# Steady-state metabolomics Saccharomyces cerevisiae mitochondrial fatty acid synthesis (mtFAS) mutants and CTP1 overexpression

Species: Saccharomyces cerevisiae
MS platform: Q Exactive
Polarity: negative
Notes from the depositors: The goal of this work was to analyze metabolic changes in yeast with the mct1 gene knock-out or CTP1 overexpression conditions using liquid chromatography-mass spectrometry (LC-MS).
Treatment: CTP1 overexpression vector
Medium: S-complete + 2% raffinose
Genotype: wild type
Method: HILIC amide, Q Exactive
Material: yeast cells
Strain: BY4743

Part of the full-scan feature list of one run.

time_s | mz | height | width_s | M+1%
174 | 132.040 | 3.1e6 | 1 | -
174 | 131.041 | 3.0e6 | 1 | -
174 | 197.058 | 2.6e6 | 1 | -
174 | 97.005 | 2.6e6 | 1 | -
174 | 174.042 | 2.3e6 | 1 | -
174 | 118.005 | 2.2e6 | 1 | -
175 | 82.041 | 6.0e6 | 2 | -
175 | 266.116 | 3.5e6 | 1 | -
175 | 238.085 | 2.8e6 | 3 | -
175 | 249.089 | 2.8e6 | 1 | -
178 | 82.041 | 5.5e6 | 3 | -
178 | 82.030 | 6.3e6 | 6 | -
178 | 121.060 | 3.2e6 | 2 | -
179 | 106.045 | 7.1e6 | 3 | -
180 | 102.010 | 2.7e6 | 3 | -
180 | 147.068 | 1.7e7 | 5 | -
180 | 116.026 | 1.6e7 | 2 | 7
180 | 146.036 | 1.5e7 | 2 | 8
180 | 122.036 | 1.5e7 | 2 | -
180 | 92.026 | 1.5e7 | 2 | -
180 | 225.089 | 1.3e7 | 2 | -
180 | 213.089 | 1.2e7 | 6 | 14
180 | 89.015 | 1.1e7 | 2 | -
180 | 184.063 | 1.0e7 | 2 | 11
180 | 150.067 | 1.0e7 | 6 | -
180 | 173.047 | 9.9e6 | 2 | -
180 | 155.037 | 9.9e6 | 2 | 11
180 | 107.025 | 9.6e6 | 2 | 9
180 | 120.021 | 9.1e6 | 2 | -
180 | 161.047 | 8.9e6 | 2 | 6
180 | 196.063 | 8.3e6 | 2 | -
180 | 149.047 | 8.1e6 | 2 | -
180 | 143.036 | 7.7e6 | 2 | -
180 | 119.025 | 7.5e6 | 2 | -
180 | 147.031 | 7.4e6 | 2 | -
180 | 169.052 | 7.4e6 | 2 | 8
180 | 158.047 | 7.3e6 | 2 | -
180 | 159.031 | 6.9e6 | 2 | -
180 | 82.030 | 6.2e6 | 1 | -
180 | 211.074 | 6.2e6 | 4 | -
180 | 170.047 | 6.1e6 | 2 | -
180 | 115.030 | 5.9e6 | 2 | -
180 | 117.021 | 5.8e6 | 2 | -
180 | 182.047 | 5.6e6 | 2 | -
180 | 188.058 | 5.3e6 | 2 | -
180 | 108.021 | 5.2e6 | 2 | -
180 | 158.036 | 4.9e6 | 2 | -
180 | 110.036 | 4.8e6 | 6 | -
180 | 141.021 | 4.8e6 | 2 | -
180 | 135.031 | 4.7e6 | 2 | -
180 | 205.073 | 4.5e6 | 2 | -
180 | 200.058 | 4.4e6 | 2 | -
180 | 164.047 | 4.3e6 | 2 | -
180 | 99.020 | 4.3e6 | 2 | -
180 | 181.052 | 4.1e6 | 2 | -
180 | 104.026 | 3.8e6 | 2 | -
180 | 144.044 | 3.7e6 | 2 | -
180 | 81.046 | 3.6e6 | 15 | -
180 | 185.047 | 3.6e6 | 2 | -
180 | 160.063 | 3.5e6 | 2 | -
180 | 97.005 | 3.4e6 | 2 | -
180 | 187.074 | 3.3e6 | 4 | -
180 | 199.074 | 3.2e6 | 2 | -
180 | 79.030 | 3.0e6 | 2 | -
180 | 174.042 | 3.0e6 | 2 | -
180 | 197.058 | 3.0e6 | 2 | -
180 | 146.047 | 2.9e6 | 2 | -
180 | 222.078 | 2.7e6 | 2 | -
180 | 238.085 | 2.7e6 | 4 | -
180 | 186.042 | 2.7e6 | 1 | -
180 | 144.020 | 2.6e6 | 2 | -
180 | 162.031 | 2.6e6 | 3 | -
180 | 201.089 | 2.4e6 | 3 | -
180 | 227.069 | 2.2e6 | 2 | -
180 | 171.031 | 2.2e6 | 2 | -
181 | 223.074 | 5.5e6 | 2 | -
181 | 121.028 | 4.6e6 | 1 | -
181 | 212.058 | 3.9e6 | 2 | -
181 | 132.021 | 3.8e6 | 2 | -
181 | 124.015 | 3.2e6 | 2 | -
181 | 135.020 | 2.9e6 | 6 | -
181 | 77.014 | 2.7e6 | 2 | -
181 | 156.032 | 2.2e6 | 2 | -
182 | 82.030 | 3.7e6 | 1 | -
182 | 150.067 | 7.6e6 | 4 | -
182 | 106.037 | 2.7e6 | 1 | -
183 | 82.030 | 5.1e6 | 1 | -
185 | 155.037 | 9.5e6 | 5 | 5
185 | 159.031 | 7.4e6 | 3 | -
185 | 182.047 | 6.4e6 | 5 | -
185 | 82.030 | 6.4e6 | 3 | -
185 | 82.041 | 6.3e6 | 7 | -
185 | 117.021 | 5.3e6 | 2 | -
185 | 141.021 | 4.6e6 | 1 | -
185 | 81.046 | 4.4e6 | 4 | -
185 | 146.055 | 3.8e6 | 3 | -
185 | 123.020 | 3.6e6 | 2 | -
185 | 121.028 | 3.4e6 | 2 | -
185 | 144.044 | 3.2e6 | 3 | -
185 | 118.005 | 3.1e6 | 2 | -
185 | 97.005 | 2.4e6 | 1 | -
185 | 124.015 | 2.3e6 | 1 | -
185 | 106.046 | 2.3e6 | 2 | -
185 | 336.045 | 2.6e6 | 5 | -
186 | 252.100 | 6.3e6 | 5 | 16
186 | 264.100 | 3.6e6 | 5 | -
186 | 278.116 | 2.5e6 | 5 | -
187 | 149.061 | 3.2e6 | 8 | -
187 | 552.331 | 2.7e6 | 1 | -
187 | 133.052 | 1.4e7 | 2 | -
187 | 82.041 | 5.8e6 | 2 | -
187 | 117.021 | 3.6e6 | 2 | -
187 | 107.038 | 3.0e6 | 2 | -
187 | 132.061 | 2.9e6 | 2 | -
187 | 144.044 | 2.7e6 | 2 | -
188 | 90.010 | 1.7e7 | 2 | -
188 | 237.089 | 8.2e6 | 2 | -
188 | 143.036 | 6.4e6 | 2 | -
188 | 81.046 | 4.1e6 | 1 | -
188 | 238.085 | 2.9e6 | 2 | -
188 | 82.030 | 6.1e6 | 2 | -
188 | 121.028 | 2.8e6 | 2 | -
188 | 134.073 | 4.7e6 | 7 | -
188 | 108.021 | 4.1e6 | 2 | -
189 | 133.052 | 1.5e7 | 1 | -
190 | 124.015 | 3.3e6 | 2 | -
190 | 275.069 | 4.1e6 | 7 | -
190 | 116.051 | 2.7e6 | 7 | -
191 | 124.052 | 1.7e7 | 7 | -
191 | 92.026 | 1.5e7 | 6 | -
191 | 116.026 | 1.5e7 | 7 | 8
191 | 122.036 | 1.4e7 | 7 | -
191 | 136.052 | 1.3e7 | 7 | 7
191 | 150.067 | 1.1e7 | 9 | -
191 | 107.025 | 1.1e7 | 7 | -
191 | 82.030 | 7.8e6 | 2 | -
191 | 160.052 | 7.7e6 | 11 | -
191 | 96.057 | 7.5e6 | 7 | -
191 | 155.037 | 7.5e6 | 7 | -
191 | 82.041 | 6.4e6 | 4 | -
191 | 110.036 | 5.1e6 | 2 | -
191 | 81.046 | 4.8e6 | 7 | -
191 | 119.062 | 4.8e6 | 23 | -
191 | 108.021 | 4.3e6 | 5 | -
191 | 107.038 | 3.9e6 | 2 | -
191 | 99.020 | 3.5e6 | 4 | -
191 | 79.030 | 3.4e6 | 7 | -
191 | 146.056 | 3.2e6 | 5 | -
191 | 160.063 | 3.2e6 | 6 | -
191 | 125.036 | 2.6e6 | 7 | -
191 | 178.062 | 2.5e6 | 10 | -
191 | 119.037 | 2.5e6 | 4 | -
191 | 119.045 | 2.3e6 | 5 | -
191 | 102.010 | 2.3e6 | 4 | -
191 | 119.049 | 2.2e6 | 3 | -
191 | 103.031 | 2.2e6 | 2 | -
191 | 147.057 | 2.2e6 | 18 | -
192 | 186.042 | 2.2e6 | 11 | -
192 | 134.895 | 7.9e6 | 2 | -
192 | 82.030 | 6.1e6 | 2 | -
193 | 141.021 | 3.5e6 | 3 | -
193 | 144.020 | 2.6e6 | 5 | -
193 | 229.084 | 2.4e6 | 5 | -
193 | 339.088 | 1.0e7 | 5 | -
193 | 356.103 | 7.2e6 | 6 | 18
193 | 342.087 | 5.8e6 | 4 | -
194 | 506.325 | 4.1e6 | 4 | -
194 | 134.895 | 7.8e6 | 2 | -
194 | 82.030 | 7.9e6 | 2 | -
194 | 106.045 | 4.0e6 | 2 | -
194 | 110.044 | 2.2e6 | 2 | -
195 | 96.960 | 1.1e7 | 27 | -
195 | 135.051 | 7.8e6 | 8 | -
195 | 135.044 | 2.7e6 | 9 | -
196 | 134.051 | 8.1e6 | 3 | -
197 | 396.007 | 1.2e7 | 2 | -
197 | 332.059 | 3.5e6 | 7 | -
197 | 251.105 | 3.3e6 | 5 | -
197 | 212.094 | 6.8e6 | 5 | -
197 | 202.074 | 6.4e6 | 11 | 7
197 | 239.105 | 5.1e6 | 3 | 10
197 | 228.089 | 5.0e6 | 12 | -
197 | 241.084 | 3.3e6 | 17 | -
197 | 230.105 | 3.0e6 | 10 | -
197 | 195.068 | 3.0e6 | 4 | -
197 | 170.073 | 3.0e6 | 17 | -
197 | 243.100 | 2.9e6 | 2 | -
197 | 222.079 | 2.9e6 | 4 | -
197 | 165.078 | 2.8e6 | 18 | -
197 | 255.100 | 2.8e6 | 5 | -
197 | 172.071 | 2.8e6 | 3 | -
197 | 176.083 | 2.7e6 | 4 | -
197 | 203.094 | 2.7e6 | 16 | -
197 | 158.055 | 2.7e6 | 11 | -
197 | 253.084 | 2.2e6 | 5 | -
197 | 210.079 | 8.4e6 | 11 | -
197 | 162.067 | 7.9e6 | 11 | -
197 | 133.041 | 7.4e6 | 4 | -
197 | 142.041 | 6.6e6 | 3 | -
197 | 214.073 | 6.1e6 | 15 | -
197 | 174.067 | 5.0e6 | 4 | -
197 | 111.020 | 3.9e6 | 6 | -
197 | 172.052 | 3.3e6 | 6 | -
197 | 97.041 | 3.0e6 | 2 | -
197 | 134.895 | 1.2e7 | 3 | -
197 | 87.009 | 9.4e6 | 19 | -
197 | 136.892 | 4.2e6 | 3 | -
197 | 135.971 | 3.2e6 | 3 | -
197 | 94.981 | 2.9e6 | 3 | -
199 | 111.020 | 4.9e6 | 12 | -
199 | 90.010 | 1.7e7 | 1 | -
199 | 144.057 | 1.6e7 | 2 | -
199 | 198.079 | 1.4e7 | 4 | -
199 | 133.052 | 1.3e7 | 1 | -
199 | 150.067 | 1.2e7 | 2 | 9
199 | 146.073 | 1.1e7 | 4 | -
199 | 146.036 | 1.1e7 | 1 | -
199 | 175.063 | 1.1e7 | 11 | 11
199 | 183.068 | 1.0e7 | 4 | -
199 | 123.057 | 9.9e6 | 16 | -
199 | 187.063 | 9.9e6 | 2 | 9
199 | 89.015 | 9.7e6 | 1 | -
199 | 156.057 | 9.0e6 | 4 | -
199 | 185.083 | 8.3e6 | 11 | -
199 | 177.078 | 8.1e6 | 2 | -
199 | 121.041 | 7.5e6 | 2 | -
199 | 120.021 | 7.0e6 | 1 | -
199 | 95.025 | 7.0e6 | 1 | -
199 | 119.025 | 6.6e6 | 4 | -
199 | 82.041 | 6.4e6 | 2 | -
199 | 108.057 | 5.9e6 | 16 | -
199 | 143.037 | 5.9e6 | 1 | -
199 | 147.031 | 5.7e6 | 1 | -
199 | 216.089 | 5.5e6 | 8 | -
199 | 158.073 | 5.5e6 | 18 | -
199 | 110.036 | 5.4e6 | 2 | -
199 | 81.046 | 5.1e6 | 2 | -
199 | 201.078 | 5.0e6 | 15 | -
199 | 159.031 | 4.8e6 | 4 | -
199 | 199.063 | 4.4e6 | 4 | -
199 | 108.021 | 4.4e6 | 1 | -
199 | 117.021 | 4.2e6 | 1 | -
199 | 138.067 | 4.2e6 | 23 | -
199 | 181.052 | 4.0e6 | 2 | -
199 | 197.083 | 3.9e6 | 9 | -
199 | 158.036 | 3.9e6 | 11 | -
199 | 141.021 | 3.6e6 | 1 | -
199 | 132.021 | 3.3e6 | 1 | -
199 | 150.031 | 3.2e6 | 1 | -
199 | 144.044 | 3.2e6 | 1 | -
199 | 191.094 | 3.2e6 | 8 | -
199 | 117.046 | 3.1e6 | 2 | -
199 | 204.089 | 3.1e6 | 4 | -
199 | 124.015 | 3.0e6 | 1 | -
199 | 118.005 | 2.9e6 | 2 | -
199 | 129.046 | 2.7e6 | 4 | -
199 | 148.063 | 2.7e6 | 7 | -
199 | 164.083 | 2.6e6 | 7 | -
199 | 203.058 | 2.4e6 | 4 | -
199 | 166.062 | 2.3e6 | 2 | -
199 | 176.047 | 2.2e6 | 2 | -
199 | 129.034 | 2.2e6 | 1 | -
199 | 145.016 | 2.2e6 | 1 | -
199 | 189.078 | 9.1e6 | 16 | 9
199 | 135.057 | 4.8e6 | 2 | -
199 | 224.094 | 4.2e6 | 8 | -
199 | 226.073 | 3.4e6 | 8 | -
199 | 213.078 | 3.1e6 | 4 | -
199 | 249.089 | 2.9e6 | 6 | -
199 | 242.105 | 2.7e6 | 2 | -
199 | 235.074 | 2.7e6 | 2 | -
199 | 208.063 | 2.5e6 | 2 | -
199 | 190.062 | 2.3e6 | 16 | -
200 | 257.078 | 2.7e6 | 9 | -
201 | 133.052 | 1.4e7 | 2 | -
201 | 91.033 | 2.2e6 | 2 | -
201 | 90.010 | 1.6e7 | 2 | -
202 | 134.895 | 6.7e6 | 1 | -
202 | 148.052 | 1.5e7 | 11 | 9
202 | 159.031 | 6.0e6 | 3 | -
202 | 118.005 | 2.3e6 | 3 | -
202 | 129.034 | 2.3e6 | 3 | -
203 | 182.047 | 5.9e6 | 3 | -
203 | 133.052 | 1.6e7 | 2 | 6
203 | 120.021 | 7.4e6 | 3 | -
203 | 147.031 | 7.1e6 | 3 | -
203 | 82.030 | 6.4e6 | 1 | -
203 | 170.047 | 5.3e6 | 3 | -
203 | 141.021 | 4.2e6 | 3 | -
203 | 81.046 | 4.1e6 | 3 | -
203 | 130.046 | 4.0e6 | 4 | -
203 | 121.028 | 3.8e6 | 2 | -
203 | 144.044 | 3.4e6 | 3 | -
203 | 145.016 | 2.3e6 | 3 | -
205 | 82.041 | 5.9e6 | 3 | -
206 | 134.895 | 1.1e7 | 1 | -
206 | 136.892 | 3.6e6 | 2 | -
206 | 82.030 | 6.5e6 | 3 | -
206 | 106.038 | 3.2e6 | 2 | -
206 | 134.047 | 6.6e6 | 2 | -
207 | 98.025 | 2.2e6 | 54 | -
208 | 82.041 | 5.6e6 | 3 | -
208 | 81.046 | 4.3e6 | 6 | -
209 | 116.026 | 1.5e7 | 4 | 6
209 | 92.026 | 1.5e7 | 4 | 4
209 | 133.052 | 1.5e7 | 4 | -
209 | 122.036 | 1.4e7 | 4 | -
209 | 146.036 | 1.3e7 | 4 | -
209 | 89.015 | 9.8e6 | 4 | -
209 | 120.021 | 8.3e6 | 2 | -
209 | 93.010 | 7.9e6 | 4 | 7
209 | 155.037 | 7.6e6 | 4 | -
209 | 147.031 | 7.1e6 | 2 | -
209 | 143.037 | 7.1e6 | 3 | -
209 | 169.052 | 6.9e6 | 4 | 10
209 | 149.047 | 6.5e6 | 4 | -
209 | 159.031 | 5.8e6 | 2 | -
209 | 170.047 | 5.5e6 | 2 | -
209 | 117.021 | 4.7e6 | 2 | -
209 | 108.021 | 4.5e6 | 3 | -
209 | 141.021 | 4.0e6 | 2 | -
209 | 104.026 | 3.8e6 | 4 | -
209 | 144.044 | 3.5e6 | 4 | -
209 | 132.021 | 3.0e6 | 4 | -
209 | 144.021 | 2.8e6 | 4 | -
209 | 238.085 | 2.7e6 | 3 | -
209 | 102.010 | 2.5e6 | 2 | -
209 | 158.055 | 2.4e6 | 4 | -
209 | 82.030 | 6.5e6 | 4 | -
210 | 106.038 | 6.6e6 | 1 | -
210 | 81.046 | 3.7e6 | 2 | -
210 | 124.015 | 3.0e6 | 4 | -
210 | 174.042 | 2.3e6 | 4 | -
211 | 133.052 | 1.4e7 | 1 | -
211 | 134.895 | 1.4e7 | 1 | -
211 | 136.892 | 4.7e6 | 1 | -
213 | 133.052 | 1.3e7 | 1 | -
213 | 141.021 | 2.2e6 | 1 | -
214 | 82.041 | 4.5e6 | 1 | -
214 | 105.046 | 1.4e7 | 4 | -
214 | 116.026 | 1.3e7 | 1 | -
214 | 133.052 | 1.3e7 | 2 | -
214 | 89.015 | 1.1e7 | 1 | -
214 | 146.036 | 1.0e7 | 1 | -
214 | 183.068 | 8.8e6 | 1 | -
214 | 184.063 | 8.2e6 | 1 | -
214 | 150.067 | 7.8e6 | 5 | -
214 | 155.037 | 7.7e6 | 1 | 7
214 | 82.030 | 7.0e6 | 3 | -
214 | 119.025 | 6.8e6 | 1 | -
214 | 169.052 | 6.7e6 | 1 | -
214 | 237.089 | 6.7e6 | 1 | -
214 | 142.041 | 6.4e6 | 1 | 11
214 | 143.036 | 5.8e6 | 1 | -
214 | 158.047 | 5.7e6 | 1 | -
214 | 182.047 | 5.4e6 | 1 | -
214 | 159.031 | 5.0e6 | 1 | -
214 | 170.047 | 3.9e6 | 1 | -
214 | 181.052 | 3.2e6 | 1 | -
214 | 144.044 | 2.8e6 | 1 | -
214 | 117.046 | 2.4e6 | 2 | -
214 | 91.033 | 2.3e6 | 3 | -
214 | 172.071 | 2.3e6 | 1 | -
214 | 222.078 | 2.2e6 | 1 | -
215 | 478.294 | 1.1e7 | 14 | 28
215 | 134.895 | 1.2e7 | 1 | -
215 | 120.021 | 6.7e6 | 1 | -
215 | 147.031 | 5.5e6 | 1 | -
215 | 108.021 | 3.9e6 | 1 | -
215 | 117.021 | 3.5e6 | 1 | -
215 | 141.021 | 3.5e6 | 2 | -
215 | 136.892 | 3.5e6 | 1 | -
215 | 104.026 | 3.2e6 | 1 | -
215 | 144.020 | 2.4e6 | 1 | -
217 | 116.026 | 1.4e7 | 1 | -
217 | 146.036 | 1.2e7 | 1 | -
217 | 89.015 | 1.1e7 | 1 | -
217 | 155.037 | 7.9e6 | 1 | -
217 | 82.041 | 6.6e6 | 1 | -
217 | 82.030 | 6.2e6 | 1 | -
217 | 182.047 | 5.2e6 | 1 | -
217 | 107.038 | 4.7e6 | 1 | -
217 | 170.047 | 4.3e6 | 1 | -
217 | 81.046 | 4.0e6 | 1 | -
217 | 117.021 | 3.7e6 | 1 | -
217 | 121.028 | 2.9e6 | 2 | -
217 | 158.055 | 2.7e6 | 2 | -
217 | 144.020 | 2.2e6 | 1 | -
217 | 238.085 | 2.2e6 | 1 | -
217 | 133.052 | 1.6e7 | 1 | -
218 | 82.030 | 5.8e6 | 1 | -
219 | 107.025 | 1.1e7 | 4 | 6
219 | 82.030 | 8.0e6 | 3 | -
219 | 82.041 | 7.5e6 | 4 | -
219 | 81.046 | 4.5e6 | 5 | -
219 | 104.026 | 4.4e6 | 2 | -
219 | 205.073 | 4.4e6 | 3 | -
219 | 108.021 | 4.0e6 | 3 | -
219 | 132.021 | 3.3e6 | 2 | -
219 | 141.021 | 2.8e6 | 3 | -
